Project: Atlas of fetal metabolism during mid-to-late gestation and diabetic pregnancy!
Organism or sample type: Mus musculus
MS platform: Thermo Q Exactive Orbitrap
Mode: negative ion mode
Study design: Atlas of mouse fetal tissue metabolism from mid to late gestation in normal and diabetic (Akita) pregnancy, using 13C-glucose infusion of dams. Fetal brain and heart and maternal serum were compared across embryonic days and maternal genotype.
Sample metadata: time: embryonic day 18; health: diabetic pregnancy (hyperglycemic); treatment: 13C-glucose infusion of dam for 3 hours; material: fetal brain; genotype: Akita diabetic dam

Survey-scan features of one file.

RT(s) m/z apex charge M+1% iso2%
496 273.0375 2.4e5 - - -
496 305.0467 1.1e5 - - -
496 306.0502 8.4e4 - - -
496 307.0534 7.4e4 - - -
496 354.0714 7.3e4 - - -
496 368.0353 6.4e4 - - -
496 170.9457 6.4e4 - - -
496 171.0647 6.3e4 - - -
496 162.0217 5.6e4 - - -
496 558.0623 5.3e4 - - -
496 190.9484 5.3e4 - - -
496 670.1638 4.5e4 - - -
496 326.0248 4.1e4 - - -
496 190.9891 4.1e4 - - -
496 318.0586 3.8e4 - - -
496 308.0978 3.2e4 - - -
496 94.9545 3.2e4 - - -
496 85.0029 3.0e4 - - -
496 246.9608 2.7e4 - - -
499 429.0567 2.3e5 - - -
499 349.0637 2.3e5 - - -
499 229.0108 2.2e5 - - -
499 549.0987 1.0e5 - - -
499 192.9870 1.0e5 - - -
499 659.1119 7.5e4 - - -
499 274.1039 7.0e4 - - -
499 478.0886 5.8e4 - - -
499 206.0117 5.2e4 - - -
499 191.0474 4.9e4 - - -
499 260.0225 4.3e4 - - -
499 191.0871 3.6e4 - - -
499 130.9972 3.0e4 - - -
499 571.0802 3.0e4 - - -
499 296.0201 3.0e4 - - -
499 128.9789 2.8e4 - - -
499 74.9923 2.5e4 - - -
499 208.9491 2.3e4 - - -
499 131.0221 1.9e4 - - -
499 123.9006 1.9e4 - - -
502 366.0423 1.7e5 - - -
502 203.0663 9.5e4 - - -
502 182.9547 9.3e4 - - -
502 248.9829 8.5e4 - - -
502 341.1079 7.5e4 - - -
502 193.0236 7.1e4 - - -
502 224.0225 6.8e4 - - -
502 409.0420 4.9e4 - - -
502 194.0114 4.1e4 - - -
502 427.0520 4.1e4 - - -
502 191.0095 4.0e4 - - -
502 147.0220 3.9e4 - - -
502 372.9697 3.9e4 - - -
502 184.9513 3.2e4 - - -
502 337.0406 2.8e4 - - -
505 495.0408 1.7e5 - - -
505 150.9930 1.6e5 - - -
505 120.0276 1.4e5 - - -
505 229.0821 1.2e5 - - -
505 498.0751 1.1e5 - - -
505 313.0033 7.6e4 - - -
505 172.9568 5.8e4 - - -
505 390.9804 5.5e4 - - -
505 345.0097 4.7e4 - - -
505 317.1096 3.5e4 - - -
505 498.0515 3.5e4 - - -
505 382.9945 3.2e4 - - -
505 294.9927 2.7e4 - - -
505 364.9844 2.6e4 - - -
505 164.9539 2.1e4 - - -
505 218.0298 2.1e4 - - -
505 425.0369 2.0e4 - - -
508 515.0539 2.1e5 1 25 -
508 258.0377 2.0e5 - - -
508 611.0888 1.8e5 - - -
508 533.0645 1.6e5 - - -
508 379.0275 1.5e5 1 19 -
508 171.0399 1.4e5 - - -
508 628.0551 1.2e5 - - -
508 598.0342 8.0e4 - - -
508 319.0426 7.4e4 - - -
508 750.0562 7.2e4 - - -
508 362.0308 6.8e4 - - -
508 146.9808 6.6e4 - - -
508 279.0349 6.4e4 - - -
508 192.0169 6.3e4 - - -
508 531.0485 4.9e4 - - -
508 302.9956 4.7e4 - - -
508 111.0185 4.2e4 - - -
508 191.9961 4.2e4 - - -
508 326.0376 4.0e4 - - -
508 401.0045 2.9e4 - - -
508 280.0218 2.9e4 - - -
508 144.0051 2.2e4 - - -
512 298.0230 2.5e5 1 11 -
512 612.0924 2.4e5 1 27 17
512 448.0029 2.0e5 - - -
512 316.0334 1.9e5 - - -
512 853.0497 1.8e5 - - -
512 212.5062 1.5e5 - - -
512 168.9895 1.5e5 - - -
512 503.9981 1.2e5 - - -
512 430.0344 1.1e5 - - -
512 361.0169 1.1e5 - - -
512 447.9896 1.0e5 - - -
512 189.0504 7.9e4 - - -
512 166.0132 6.3e4 - - -
512 116.9839 5.4e4 - - -
512 202.0711 5.2e4 - - -
512 106.5058 4.5e4 - - -
512 339.0559 4.4e4 - - -
512 147.0102 3.8e4 - - -
512 400.0543 3.7e4 - - -
512 616.1477 3.2e4 - - -
512 305.5428 3.1e4 - - -
512 251.0029 3.1e4 - - -
512 448.1117 2.9e4 - - -
512 161.0077 2.8e4 - - -
512 357.0667 2.8e4 - - -
512 207.0500 2.7e4 - - -
512 100.0106 2.3e4 - - -
512 274.0407 2.2e4 - - -
512 134.9597 2.1e4 - - -
515 290.9669 1.8e5 - - -
515 73.0281 1.7e5 - - -
515 115.0490 1.5e5 - - -
515 193.0267 1.3e5 1 22 -
515 426.0444 1.2e5 - - -
515 464.0463 1.1e5 - - -
515 425.9907 9.8e4 - - -
515 589.0230 9.0e4 - - -
515 730.0393 5.8e4 - - -
515 426.1160 5.4e4 - - -
515 312.0247 5.4e4 - - -
515 404.0589 4.5e4 - - -
515 74.0314 4.5e4 - - -
515 426.0596 4.4e4 - - -
515 286.0326 4.2e4 - - -
515 888.1096 3.2e4 - - -
515 260.9927 2.4e4 - - -
515 151.0419 2.3e4 - - -
518 708.0583 2.0e5 - - -
518 243.0266 1.9e5 - - -
518 398.1291 1.6e5 1 13 -
518 849.0777 1.3e5 1 19 -
518 140.0266 1.2e5 - - -
518 140.0316 1.2e5 - - -
518 147.0084 3.5e4 - - -
518 871.0579 3.5e4 - - -
518 131.0245 3.3e4 - - -
518 308.0619 2.7e4 - - -
518 192.0124 2.4e4 - - -
518 135.0231 2.4e4 - - -
518 118.9971 2.2e4 - - -
521 161.9924 2.5e5 - - -
521 467.0895 1.1e5 - - -
521 351.0986 1.0e5 - - -
521 140.0175 9.2e4 - - -
521 180.0031 8.5e4 - - -
521 323.0766 7.0e4 - - -
521 990.0956 6.9e4 - - -
521 233.0770 6.7e4 - - -
521 260.0882 6.2e4 - - -
521 139.9982 5.3e4 - - -
521 276.0829 4.8e4 - - -
521 195.9682 4.8e4 - - -
521 292.0667 4.6e4 - - -
521 172.0238 3.3e4 - - -
521 177.9664 1.8e4 - - -
524 704.0864 2.5e5 - - -
524 845.1056 2.2e5 - - -
524 563.0672 2.2e5 - - -
524 444.0307 2.0e5 - - -
524 141.0075 1.7e5 - - -
524 340.9964 1.3e5 - - -
524 240.0174 1.0e5 - - -
524 585.0503 8.4e4 - - -
524 223.9930 7.9e4 - - -
524 167.9959 7.6e4 - - -
524 726.0679 6.8e4 - - -
524 201.0506 5.5e4 - - -
524 147.0247 5.4e4 - - -
524 179.9904 5.4e4 - - -
524 447.0940 4.4e4 - - -
524 295.0804 4.4e4 - - -
524 295.9656 3.9e4 - - -
524 269.0901 3.4e4 - - -
524 95.9599 2.7e4 - - -
524 307.1502 2.6e4 - - -
524 79.9650 2.4e4 - - -
524 143.0700 2.3e4 - - -
524 350.0485 2.1e4 - - -
527 139.9934 2.4e5 - - -
527 146.0162 1.6e5 - - -
527 147.0195 1.5e5 - - -
527 362.0783 1.4e5 - - -
527 219.0611 1.3e5 - - -
527 217.9879 1.3e5 - - -
527 407.1062 1.3e5 - - -
527 139.9871 9.9e4 - - -
527 190.0346 8.2e4 - - -
527 488.0573 8.2e4 - - -
527 303.0938 7.6e4 - - -
527 140.0219 6.4e4 - - -
527 102.0263 6.1e4 - - -
527 88.9865 4.6e4 - - -
527 160.0237 3.9e4 - - -
527 231.0264 3.4e4 - - -
530 379.0067 2.3e5 - - -
530 297.9546 1.4e5 - - -
530 219.9770 1.4e5 - - -
530 400.9883 1.1e5 - - -
530 246.0723 7.7e4 - - -
530 274.1401 5.9e4 - - -
530 78.9761 3.1e4 - - -
530 173.0152 3.1e4 - - -
530 166.0167 2.8e4 - - -
530 184.9532 2.6e4 - - -
534 319.0358 1.5e5 - - -
534 259.9699 1.3e5 - - -
534 364.0641 1.3e5 - - -
534 476.9830 9.7e4 - - -
534 445.0166 9.2e4 - - -
534 287.9940 8.9e4 - - -
534 336.0690 6.6e4 - - -
534 415.1014 6.5e4 - - -
534 217.0455 5.9e4 - - -
534 210.0067 4.9e4 - - -
534 421.0045 4.2e4 - - -
534 194.9956 3.4e4 - - -
534 78.9653 2.8e4 - - -
534 316.0226 2.4e4 - - -
534 78.9503 2.3e4 - - -
537 523.9971 2.4e5 - - -
537 433.9411 1.8e5 - - -
537 357.9465 1.8e5 - - -
537 194.9348 1.6e5 - - -
537 103.0022 1.4e5 - - -
537 291.0115 1.3e5 - - -
537 672.9366 1.3e5 - - -
537 574.9596 1.1e5 - - -
537 455.9237 1.0e5 - - -
537 163.0235 9.9e4 - - -
537 420.0203 8.7e4 - - -
537 203.0661 8.6e4 - - -
537 431.0351 8.5e4 - - -
537 118.9501 8.4e4 - - -
537 503.1602 7.2e4 - - -
537 400.0405 5.7e4 - - -
537 208.0273 4.8e4 - - -
537 96.9546 4.2e4 - - -
537 342.0559 3.3e4 - - -
537 270.9853 3.3e4 - - -
540 96.9786 2.5e5 - - -
540 96.9425 2.5e5 - - -
540 96.9586 2.4e5 - - -
540 280.0125 2.0e5 - - -
540 387.1163 1.6e5 - - -
540 531.9176 1.4e5 - - -
540 122.9054 1.4e5 - - -
540 96.9714 1.3e5 - - -
540 326.9878 1.1e5 - - -
540 261.0372 9.1e4 - - -
540 196.8935 7.3e4 - - -
540 96.9634 6.5e4 - - -
540 268.9827 6.3e4 - - -
540 96.9809 5.7e4 - - -
540 232.9785 5.3e4 - - -
540 96.9618 5.2e4 - - -
540 194.9276 5.1e4 - - -
540 262.0019 4.9e4 - - -
540 176.9109 4.8e4 - - -
540 273.0011 3.2e4 - - -
543 158.9239 2.4e5 - - -
543 560.1385 2.4e5 - - -
543 179.0270 2.2e5 - - -
543 414.8446 1.9e5 - - -
543 512.8209 1.9e5 - - -
543 398.9542 1.7e5 - - -
543 135.9436 1.6e5 - - -
543 134.0326 1.6e5 - - -
543 133.9744 1.5e5 - - -
543 397.0783 1.4e5 - - -
543 432.8552 1.4e5 - - -
543 134.0105 1.2e5 - - -
543 178.9389 1.2e5 - - -
543 179.0657 1.1e5 - - -
543 134.9774 1.0e5 - - -
543 336.8698 9.3e4 - - -
543 133.0231 8.4e4 - - -
543 318.8596 7.6e4 - - -
543 133.0014 7.4e4 - - -
543 135.0129 7.3e4 - - -
543 105.0178 6.7e4 - - -
543 256.9167 6.6e4 - - -
543 510.8577 6.4e4 - - -
543 641.0050 6.0e4 - - -
543 375.0088 5.4e4 - - -
543 179.0392 5.3e4 - - -
543 651.8759 5.3e4 - - -
543 72.9916 5.2e4 - - -
543 406.0312 5.1e4 - - -
543 235.0127 4.9e4 - - -
543 245.0269 4.4e4 - - -
543 136.9607 4.1e4 - - -
543 139.0056 4.1e4 - - -
543 440.0327 4.0e4 - - -
543 610.7981 4.0e4 - - -
543 396.0816 4.0e4 - - -
543 398.8850 3.8e4 - - -
543 143.0335 3.8e4 - - -
543 113.0230 3.8e4 - - -
543 330.8784 3.6e4 - - -
543 325.1832 3.4e4 - - -
543 252.0383 3.0e4 - - -
543 152.9257 2.9e4 - - -
546 195.0181 2.3e5 - - -
546 96.9572 2.0e5 - - -
546 118.0122 2.0e5 - - -
546 263.0357 1.7e5 - - -
546 272.9232 1.6e5 - - -
546 355.0093 1.6e5 - - -
546 404.0520 1.5e5 - - -
546 274.0247 1.3e5 - - -
546 361.0119 1.3e5 - - -
546 308.0567 1.3e5 - - -
546 255.9119 1.3e5 - - -
546 194.9527 1.2e5 - - -
546 366.1076 1.2e5 - - -
546 362.0139 1.2e5 - - -
546 225.9839 1.0e5 - - -
546 256.9093 1.0e5 - - -
546 543.0283 1.0e5 - - -
546 182.9552 9.4e4 - - -
546 496.9305 9.1e4 - - -
546 239.0763 8.7e4 - - -
546 125.0229 8.2e4 - - -
546 225.0605 8.1e4 - - -
546 96.9707 8.0e4 - - -
546 479.0772 8.0e4 - - -
546 364.9841 7.3e4 - - -
546 275.0281 7.0e4 - - -
546 382.9944 6.8e4 - - -
546 239.9794 6.7e4 - - -
546 206.0659 6.7e4 - - -
546 176.9972 6.3e4 - - -
546 488.8754 5.9e4 - - -
546 240.9827 5.9e4 - - -
546 318.9882 5.7e4 - - -
546 137.9390 5.4e4 - - -
546 96.9824 5.2e4 - - -
546 219.0351 5.2e4 - - -
546 300.9777 5.2e4 - - -
546 175.9453 4.9e4 - - -
546 114.9890 4.6e4 - - -
546 335.1005 4.4e4 - - -
546 276.0310 4.3e4 - - -
546 219.0476 4.2e4 - - -
546 401.0284 4.0e4 - - -
546 311.1679 3.9e4 - - -
546 261.0067 3.2e4 - - -
546 94.9691 3.1e4 - - -
549 133.0169 2.4e5 - - -
549 238.9762 2.2e5 - - -
549 96.9937 2.0e5 - - -
549 316.9531 2.0e5 1 26 27
549 391.0221 2.0e5 1 39 21
549 134.0336 2.0e5 - - -
549 194.8752 2.0e5 - - -
549 96.9435 1.7e5 - - -
549 133.9761 1.6e5 - - -
549 396.9904 1.6e5 - - -
549 314.8792 1.5e5 - - -
549 135.0366 1.5e5 - - -
549 201.0369 1.4e5 - - -
549 264.0371 1.2e5 - - -
549 416.9650 1.2e5 - - -
549 439.0845 1.2e5 - - -
549 134.9790 1.1e5 - - -
549 231.9935 1.0e5 - - -
549 133.0210 1.0e5 - - -
549 132.9907 9.5e4 - - -
549 362.9955 9.2e4 - - -
549 394.8452 8.8e4 - - -
549 519.0505 8.3e4 - - -
549 192.0501 7.6e4 - - -
549 72.0157 7.2e4 - - -
549 135.0040 7.1e4 - - -
549 277.0829 6.8e4 - - -
549 141.0179 6.3e4 - - -
549 457.9844 6.2e4 - - -
549 315.9570 6.0e4 - - -
549 237.9797 5.9e4 - - -
549 276.9698 5.6e4 - - -
549 434.8627 5.5e4 - - -
549 308.9912 5.1e4 - - -
549 460.9948 5.0e4 - - -
549 133.9948 4.7e4 - - -
549 232.9015 4.4e4 - - -
549 136.0398 3.9e4 - - -
549 504.0096 3.0e4 - - -
